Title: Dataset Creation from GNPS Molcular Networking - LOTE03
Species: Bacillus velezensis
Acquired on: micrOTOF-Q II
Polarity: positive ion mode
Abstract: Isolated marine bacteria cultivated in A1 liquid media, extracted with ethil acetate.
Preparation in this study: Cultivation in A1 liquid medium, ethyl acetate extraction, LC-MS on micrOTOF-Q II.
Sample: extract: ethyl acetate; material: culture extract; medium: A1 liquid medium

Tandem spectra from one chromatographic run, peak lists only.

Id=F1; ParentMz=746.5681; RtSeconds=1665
133.083; 4
148.128; 2
255.147; 2
271.189; 2
291.224; 2
317.139; 2
320.229; 2
323.196; 2
327.225; 2
353.223; 4
397.251; 2
415.281; 2
423.323; 5
425.349; 2
441.261; 2
547.334; 35
548.355; 8
549.355; 4
550.283; 2
560.306; 2
606.411; 3
608.399; 2
613.320; 2
657.457; 4
675.386; 2
699.392; 2
713.427; 2
729.539; 12
730.521; 8
731.556; 2
733.532; 3
743.422; 4
743.584; 2
744.500; 4
744.766; 2
746.562; 100

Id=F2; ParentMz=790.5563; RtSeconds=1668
91.044; 5
95.080; 10
106.057; 6
150.056; 8
339.287; 6
355.264; 56
356.260; 17
364.225; 19
365.233; 14
369.253; 6
382.238; 100
383.241; 53
384.249; 17
397.252; 7
400.246; 34
400.424; 6
401.254; 14
402.242; 8
423.314; 9
429.252; 6
459.272; 5
466.464; 10
467.451; 9
591.357; 65
592.362; 23
603.531; 83
604.536; 32
605.534; 18
736.485; 12
737.489; 8
741.491; 6
754.510; 8
759.530; 6
772.493; 12
773.543; 19
777.540; 10

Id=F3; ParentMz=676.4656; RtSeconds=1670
103.035; 1
105.063; 1
119.076; 1
121.061; 1
291.231; 4
292.228; 1
307.179; 1
317.253; 1
335.263; 3
473.268; 1
474.260; 1
475.273; 1
533.286; 2
659.432; 3
660.447; 1
673.490; 2
674.483; 2
676.461; 100

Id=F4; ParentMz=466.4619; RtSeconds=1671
95.043; 4
96.080; 5
102.062; 3
106.078; 3
114.080; 4
123.128; 3
132.048; 3
262.167; 3
270.169; 4
282.023; 3
283.095; 4
291.022; 3
309.248; 5
310.250; 3
328.230; 3
337.248; 7
338.245; 7
355.276; 8
356.335; 4
387.007; 3
387.293; 12
388.292; 7
389.170; 3
394.231; 3
403.364; 4
404.350; 4
413.299; 4
415.296; 5
418.270; 10
422.261; 3
448.457; 15
449.444; 8
450.319; 5
451.393; 5
464.368; 7
466.463; 100

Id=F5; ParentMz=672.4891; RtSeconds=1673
87.038; 2
103.038; 21
136.106; 2
279.144; 2
287.268; 3
291.224; 10
295.179; 3
297.165; 3
309.195; 6
317.219; 3
323.167; 2
327.213; 3
335.260; 6
341.204; 2
353.216; 3
367.218; 2
371.221; 2
385.198; 3
386.209; 2
423.317; 4
427.259; 4
429.238; 2
448.450; 2
455.265; 3
459.277; 2
473.258; 93
474.258; 21
475.270; 4
521.372; 2
533.294; 5
589.417; 6
653.467; 2
655.472; 5
659.442; 9
670.533; 4
672.494; 100

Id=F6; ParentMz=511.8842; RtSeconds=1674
95.084; 18
105.070; 30
109.121; 18
111.065; 33
117.083; 25
283.166; 23
305.123; 40
306.117; 34
310.277; 20
311.300; 52
312.138; 28
312.293; 26
320.246; 31
327.202; 21
339.269; 30
348.230; 46
359.264; 20
365.183; 22
373.182; 22
374.289; 21
376.225; 73
394.246; 20
401.293; 23
414.292; 25
439.213; 18
483.347; 23
492.235; 18
492.365; 38
493.284; 23
493.462; 23
494.324; 37
494.503; 20
495.347; 19
509.410; 30
509.548; 100
510.274; 38

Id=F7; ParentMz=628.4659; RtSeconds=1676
103.035; 27
104.041; 3
133.084; 3
279.152; 3
287.261; 2
295.174; 3
323.169; 4
327.200; 2
341.182; 4
367.187; 2
371.224; 3
383.228; 10
385.221; 4
411.217; 8
411.363; 8
429.232; 100
430.232; 24
431.244; 3
610.561; 7
611.464; 5
625.403; 3
626.380; 2
628.466; 73

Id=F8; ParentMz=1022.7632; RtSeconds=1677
115.071; 4
117.091; 7
118.085; 1
282.997; 1
291.220; 2
333.275; 1
349.249; 3
357.141; 1
407.309; 3
423.299; 3
448.458; 1
465.360; 3
466.470; 10
467.457; 6
468.460; 2
484.470; 6
485.470; 3
486.508; 1
506.445; 1
511.375; 2
523.401; 1
524.366; 1
534.372; 2
536.335; 1
557.429; 1
576.296; 1
581.420; 2
599.536; 1
639.454; 1
697.480; 1
1005.718; 4
1006.717; 3
1007.715; 2
1008.725; 1
1017.681; 1
1022.758; 100

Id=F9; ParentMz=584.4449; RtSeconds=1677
103.033; 14
133.080; 3
279.164; 3
287.255; 11
288.260; 2
297.151; 3
301.261; 2
311.181; 2
329.267; 3
337.260; 2
339.199; 14
340.203; 3
341.180; 3
365.281; 3
367.200; 6
385.205; 100
386.206; 21
387.198; 3
393.327; 2
395.386; 2
401.241; 2
433.351; 5
566.422; 2
566.548; 4
567.434; 6
568.428; 6
582.335; 5
582.642; 2

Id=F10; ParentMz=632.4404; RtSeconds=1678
103.033; 2
104.053; 1
105.066; 1
121.061; 2
147.067; 1
273.216; 1
291.228; 7
292.237; 1
335.251; 3
336.271; 1
380.317; 3
381.334; 1
429.230; 2
430.240; 2
431.244; 1
489.266; 2
490.274; 1
491.262; 1
529.363; 1
573.420; 1
575.404; 1
576.411; 1
615.399; 3
616.400; 2
617.399; 1
629.472; 3
630.465; 2
632.437; 100

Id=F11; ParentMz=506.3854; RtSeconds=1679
105.067; 4
119.086; 3
147.117; 2
307.239; 2
325.252; 34
326.256; 8
335.236; 3
353.246; 16
354.253; 3
371.259; 100
372.261; 23
373.262; 4
415.284; 28
416.289; 8
489.357; 6
490.361; 2

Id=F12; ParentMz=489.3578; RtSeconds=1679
94.055; 3
95.081; 8
105.067; 3
107.084; 4
119.084; 9
135.076; 3
272.166; 3
285.182; 3
306.256; 4
307.241; 6
311.194; 3
321.261; 3
325.254; 80
326.255; 26
327.254; 2
331.327; 3
335.227; 11
336.255; 6
353.252; 25
354.234; 5
365.329; 5
371.260; 100
372.265; 26
397.269; 4
399.325; 3
411.323; 3
415.284; 18
416.298; 5
453.359; 4
455.359; 3
466.468; 3
468.464; 14
469.348; 5
469.475; 6
470.369; 4
487.341; 21

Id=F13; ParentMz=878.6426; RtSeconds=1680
133.088; 28
253.235; 23
261.251; 19
269.130; 20
283.163; 19
311.196; 18
318.092; 27
340.240; 19
360.223; 23
372.254; 22
373.287; 22
381.090; 22
391.281; 31
393.205; 52
394.210; 22
394.294; 25
423.293; 18
424.212; 21
441.278; 19
466.373; 22
467.276; 22
472.277; 19
480.313; 19
481.358; 19
484.501; 37
511.341; 100
513.337; 33
567.269; 19
579.318; 22
579.580; 21
657.476; 21
862.649; 22
863.635; 19
863.802; 22
876.584; 25
876.841; 19

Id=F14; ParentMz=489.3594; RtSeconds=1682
97.055; 3
99.037; 5
105.068; 11
106.064; 3
107.075; 8
119.085; 4
123.067; 5
133.093; 3
147.114; 3
261.169; 2
292.234; 3
295.248; 3
307.240; 13
308.249; 5
318.242; 3
321.244; 4
325.250; 100
326.253; 24
327.264; 4
335.231; 13
336.241; 6
337.242; 4
353.248; 33
354.259; 9
371.255; 85
372.265; 10
373.265; 5
389.258; 2
415.287; 23
416.297; 4
457.353; 2
468.470; 4
469.449; 5
470.343; 4
472.312; 4
487.346; 13

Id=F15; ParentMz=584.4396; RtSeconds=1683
103.035; 19
283.164; 3
287.252; 3
297.155; 2
339.201; 10
340.208; 2
341.182; 3
367.200; 7
368.203; 2
385.205; 100
386.211; 20
387.214; 5
567.441; 3
568.428; 3
582.418; 2
584.439; 23

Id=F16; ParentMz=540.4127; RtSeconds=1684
103.035; 20
133.086; 4
295.176; 17
297.160; 3
313.200; 2
323.167; 8
341.180; 100
342.185; 12
343.196; 2
521.239; 2
523.387; 2
537.567; 3
538.589; 15
540.408; 11

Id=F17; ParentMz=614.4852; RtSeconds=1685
91.050; 3
107.077; 2
133.085; 2
273.211; 2
291.232; 12
293.168; 2
309.190; 2
313.194; 3
315.295; 3
327.186; 3
335.255; 5
371.229; 7
381.237; 2
399.240; 7
415.253; 100
416.254; 22
417.258; 3
525.374; 10
597.459; 9
598.465; 3
601.427; 10
612.494; 3
614.480; 42

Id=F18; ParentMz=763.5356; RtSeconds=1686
103.025; 18
277.698; 14
281.172; 16
283.163; 17
285.282; 28
286.260; 17
291.230; 20
301.205; 23
307.198; 22
309.180; 19
314.726; 29
315.236; 19
323.191; 16
326.220; 15
329.309; 19
353.210; 20
367.201; 16
388.268; 14
423.302; 17
439.287; 21
447.226; 16
466.443; 18
523.489; 25
577.520; 41
578.546; 20
613.436; 39
614.416; 15
678.402; 14
730.541; 16
732.418; 16
744.468; 24
747.528; 88
748.592; 16
760.573; 93
761.550; 100
761.734; 25

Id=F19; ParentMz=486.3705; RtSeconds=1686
96.075; 2
291.234; 3
305.247; 11
306.249; 3
315.175; 9
329.202; 4
371.262; 2
418.446; 2
441.319; 3
448.451; 11
449.447; 4
466.461; 100
467.465; 42
468.464; 11
469.352; 6
484.477; 5

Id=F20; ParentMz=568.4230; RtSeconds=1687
105.067; 3
107.082; 3
319.239; 6
337.251; 21
338.253; 5
371.227; 12
455.351; 100
456.356; 29
457.363; 5
473.362; 17
474.366; 8
515.373; 18
516.375; 6
568.418; 7

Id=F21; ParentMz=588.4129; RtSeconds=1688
87.038; 1
105.067; 1
107.057; 1
117.066; 1
119.072; 1
121.068; 3
148.084; 1
273.217; 1
291.229; 13
292.224; 2
297.194; 1
317.259; 1
335.264; 5
336.264; 2
359.222; 1
363.282; 1
379.305; 1
397.223; 1
403.237; 3
413.392; 1
415.308; 1
445.246; 5
446.249; 2
447.246; 1
454.293; 1
455.317; 1
485.333; 1
529.358; 2
531.393; 1
554.376; 1
571.375; 6
572.402; 3
585.449; 1
586.280; 1
586.447; 1
588.409; 100

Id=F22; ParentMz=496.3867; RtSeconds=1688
103.037; 32
133.085; 4
279.141; 13
297.155; 100
298.154; 13
480.449; 3

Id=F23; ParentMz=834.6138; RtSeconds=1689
107.080; 6
117.075; 5
298.097; 6
313.118; 5
320.686; 6
324.270; 6
336.152; 6
341.254; 7
357.136; 6
378.103; 6
382.303; 6
398.189; 7
411.302; 6
423.321; 9
426.190; 7
435.285; 9
436.118; 6
439.279; 8
441.254; 7
445.346; 5
454.192; 6
454.291; 5
463.022; 6
476.332; 5
531.768; 5
563.494; 6
568.340; 5
717.563; 5
745.585; 8
761.508; 5
794.035; 7
817.606; 17
818.613; 38
819.566; 12
820.502; 6
834.617; 100

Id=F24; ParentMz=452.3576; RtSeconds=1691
95.080; 7
103.035; 100
104.046; 6
105.062; 7
109.107; 5
120.043; 6
121.079; 24
131.067; 7
133.091; 23
143.059; 5
147.123; 4
253.129; 41
271.214; 5
273.216; 4
276.138; 6
283.276; 5
287.117; 5
293.259; 6
311.083; 5
314.197; 4
328.207; 5
337.124; 5
359.312; 5
391.321; 16
393.215; 6
401.316; 10
405.342; 4
413.258; 6
416.339; 5
417.279; 6
432.300; 8
433.346; 8
435.349; 9
436.352; 5
450.310; 6
452.357; 34

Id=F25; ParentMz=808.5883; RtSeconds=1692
95.059; 21
135.099; 25
147.089; 41
261.231; 23
266.098; 23
289.241; 27
291.221; 61
309.193; 43
315.228; 22
327.249; 23
333.193; 21
335.246; 39
349.264; 25
357.145; 36
413.255; 25
417.280; 20
423.306; 46
423.473; 21
437.265; 22
467.488; 30
484.431; 27
497.373; 24
531.314; 36
533.286; 21
571.479; 24
599.437; 23
617.416; 31
657.516; 39
658.449; 100
659.441; 41
686.470; 22
742.413; 25
752.103; 32
791.550; 25
792.587; 98
793.547; 40

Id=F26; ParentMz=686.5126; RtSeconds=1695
101.055; 5
255.233; 50
256.233; 8
287.250; 6
300.254; 5
307.264; 5
308.288; 4
309.202; 8
349.259; 6
349.765; 5
355.265; 10
357.168; 5
358.142; 11
387.306; 10
389.284; 5
395.344; 6
398.167; 8
419.328; 5
429.040; 5
430.092; 7
437.358; 8
477.378; 5
503.283; 5
546.339; 5
547.376; 4
589.435; 6
589.578; 5
605.423; 7
667.463; 5
669.469; 42
670.477; 21
671.461; 6
683.567; 5
684.444; 12
684.614; 8
686.514; 100

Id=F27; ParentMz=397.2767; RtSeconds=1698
103.009; 22
105.062; 32
107.079; 25
109.090; 12
119.084; 11
121.036; 31
122.023; 12
149.024; 33
261.242; 12
266.089; 22
267.077; 18
278.141; 16
281.158; 17
293.245; 12
295.091; 12
296.129; 50
297.129; 18
305.247; 28
306.268; 14
307.210; 29
325.222; 22
335.310; 15
339.159; 36
345.316; 17
355.265; 11
357.145; 100
359.139; 11
362.279; 12
363.321; 63
369.200; 12
379.273; 38
380.423; 53
381.347; 19
393.093; 12
395.217; 24
395.327; 40

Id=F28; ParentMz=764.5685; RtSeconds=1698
107.093; 14
121.060; 10
133.093; 8
273.225; 14
291.229; 64
292.221; 16
297.157; 11
317.245; 11
318.246; 8
323.187; 9
333.233; 9
335.251; 21
337.228; 8
368.291; 10
415.044; 8
423.292; 16
429.358; 8
435.267; 8
439.322; 9
487.275; 15
523.467; 14
524.461; 8
527.420; 9
555.376; 14
570.377; 8
573.396; 18
613.424; 100
614.437; 31
629.417; 8
671.484; 16
672.481; 15
747.528; 87
748.532; 48
749.537; 14
761.586; 26
762.577; 13

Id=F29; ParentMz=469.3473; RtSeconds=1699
97.060; 20
116.044; 18
117.087; 15
123.075; 19
132.070; 17
274.256; 15
282.159; 15
283.162; 27
292.227; 16
312.182; 15
315.190; 27
324.108; 17
329.276; 22
355.228; 18
357.186; 17
373.304; 19
391.345; 29
397.305; 42
413.334; 16
415.316; 100
416.310; 34
417.197; 16
418.363; 17
425.378; 17
430.327; 18
433.318; 42
434.330; 33
435.195; 16
435.347; 17
451.320; 20
453.359; 27
454.347; 17
455.357; 23
467.125; 17
467.294; 80
467.442; 47

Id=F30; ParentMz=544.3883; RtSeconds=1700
87.035; 14
91.051; 8
95.068; 5
103.051; 5
105.068; 18
107.084; 8
119.082; 5
121.066; 5
271.225; 4
289.237; 5
291.229; 100
292.254; 7
315.187; 10
317.250; 5
321.155; 5
335.254; 27
336.261; 8
355.260; 6
361.223; 5
380.272; 5
401.213; 40
402.214; 22
405.289; 4
441.322; 8
483.333; 5
485.341; 10
486.370; 8
508.336; 5
509.386; 5
511.393; 4
526.487; 4
527.356; 17
528.366; 6
529.348; 5
541.471; 6
542.467; 7

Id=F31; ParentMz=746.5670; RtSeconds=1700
133.085; 3
170.795; 1
271.263; 2
292.234; 1
309.197; 2
315.285; 3
316.282; 2
320.760; 1
337.179; 1
345.203; 1
353.197; 2
365.284; 1
387.189; 1
397.249; 1
415.266; 1
423.302; 2
441.279; 2
485.296; 1
519.325; 1
529.331; 1
547.337; 4
548.315; 1
573.474; 1
575.502; 1
598.463; 1
649.412; 1
685.494; 1
708.379; 1
726.372; 1
729.530; 27
730.538; 11
730.809; 1
731.543; 5
743.354; 1
744.515; 2
746.559; 100

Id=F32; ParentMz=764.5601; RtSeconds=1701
105.061; 1
121.063; 2
133.080; 2
247.225; 2
273.222; 2
291.222; 10
292.230; 2
293.239; 1
319.238; 2
323.194; 2
333.240; 2
335.281; 2
339.257; 2
355.248; 2
357.241; 1
379.265; 2
393.316; 2
421.285; 2
423.330; 1
467.333; 2
487.297; 2
488.279; 2
523.496; 2
524.480; 1
555.397; 2
569.380; 2
577.523; 2
613.425; 23
614.444; 5
672.443; 2
745.524; 1
747.526; 15
748.515; 7
761.561; 3
762.563; 5
764.550; 100

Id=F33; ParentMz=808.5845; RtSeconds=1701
91.036; 3
92.045; 3
107.078; 3
121.057; 4
291.228; 18
292.256; 3
307.224; 5
311.289; 4
318.184; 3
318.256; 3
331.278; 3
333.234; 4
335.253; 3
357.790; 3
363.319; 3
377.292; 4
385.256; 4
419.254; 4
423.299; 7
535.475; 3
537.483; 4
565.517; 3
617.352; 3
657.447; 17
657.635; 3
658.474; 9
659.456; 5
660.441; 3
713.456; 3
773.556; 4
775.485; 4
791.573; 6
792.563; 17
793.562; 5
793.701; 4
808.585; 100

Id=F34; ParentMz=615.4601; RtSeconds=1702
117.085; 12
119.085; 4
133.084; 7
273.208; 5
283.171; 5
291.233; 47
293.187; 7
313.198; 9
317.249; 6
323.181; 6
327.206; 6
331.255; 6
335.255; 13
349.265; 4
355.220; 4
361.267; 5
371.216; 10
379.264; 5
381.223; 5
399.235; 45
407.293; 5
415.253; 100
416.253; 18
417.263; 5
419.318; 5
425.321; 4
465.337; 5
467.332; 6
523.392; 5
525.378; 33
597.457; 28
598.457; 15
599.450; 5
601.433; 49
602.440; 5
613.466; 7

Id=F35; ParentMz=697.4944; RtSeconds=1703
105.065; 25
117.091; 44
133.076; 31
265.156; 52
275.232; 36
285.278; 67
295.212; 18
295.701; 21
297.231; 19
306.232; 23
309.207; 38
311.280; 20
327.763; 28
328.230; 27
329.303; 100
331.316; 18
337.205; 18
341.257; 20
349.772; 19
353.222; 21
355.244; 19
371.777; 61
373.336; 54
397.244; 30
423.291; 19
433.288; 20
443.269; 18
562.311; 19
652.443; 19
656.524; 27
679.514; 27
680.356; 21
682.539; 24
688.975; 21
694.461; 46
695.433; 49

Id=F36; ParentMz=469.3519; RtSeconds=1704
91.047; 38
95.080; 64
105.060; 47
277.133; 32
283.210; 50
286.159; 36
291.237; 52
300.275; 32
302.270; 35
304.162; 31
330.254; 51
331.239; 48
337.223; 33
341.226; 33
363.213; 43
371.212; 34
373.296; 32
402.213; 36
408.458; 32
415.292; 33
415.463; 32
416.310; 35
423.246; 41
425.286; 31
427.328; 33
432.338; 34
433.338; 50
434.327; 58
437.413; 33
450.459; 44
452.447; 34
453.342; 85
466.548; 45
467.331; 100
467.438; 75
467.559; 80

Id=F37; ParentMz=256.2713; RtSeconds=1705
89.048; 56
98.056; 100
103.056; 53
133.082; 55
188.969; 42

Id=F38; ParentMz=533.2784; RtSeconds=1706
91.050; 3
103.050; 2
105.066; 4
107.059; 2
119.071; 2
121.061; 5
133.077; 2
135.085; 2
287.233; 5
288.234; 2
291.231; 46
292.234; 17
293.182; 5
294.191; 2
305.249; 3
311.184; 23
312.185; 8
331.261; 10
332.270; 3
333.260; 2
335.261; 2
397.302; 2
405.142; 3
419.156; 7
420.147; 4
433.154; 38
434.156; 10
435.159; 2
437.329; 3
447.165; 4
477.216; 3
513.377; 9
514.383; 4
530.393; 2
531.404; 4
533.280; 100

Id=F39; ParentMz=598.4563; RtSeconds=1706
95.080; 5
105.067; 7
106.082; 3
255.228; 100
256.236; 24
266.977; 3
268.103; 3
299.257; 5
300.252; 3
301.270; 3
339.276; 22
340.260; 4
357.294; 6
358.272; 3
383.290; 4
387.308; 12
402.314; 3
411.300; 5
415.327; 4
431.335; 4
463.298; 3
515.305; 3
545.414; 23
546.420; 7
547.403; 4
548.527; 4
555.458; 3
563.461; 6
564.437; 4
578.429; 5
581.427; 40
582.425; 20
583.449; 5
595.368; 4
596.381; 18
598.447; 46

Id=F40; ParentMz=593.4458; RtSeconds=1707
91.048; 30
109.056; 36
255.229; 30
256.244; 32
291.226; 76
308.147; 27
321.208; 40
335.165; 25
337.251; 41
339.233; 39
349.256; 46
350.258; 36
387.302; 31
390.085; 25
393.310; 24
397.290; 52
407.299; 48
415.317; 46
436.286; 29
441.323; 45
455.314; 26
457.309; 30
465.339; 37
472.342; 35
483.353; 38
556.404; 42
557.416; 24
559.307; 28
560.353; 34
573.384; 30
574.419; 35
575.411; 29
576.439; 26
589.461; 31
590.394; 32
591.363; 100
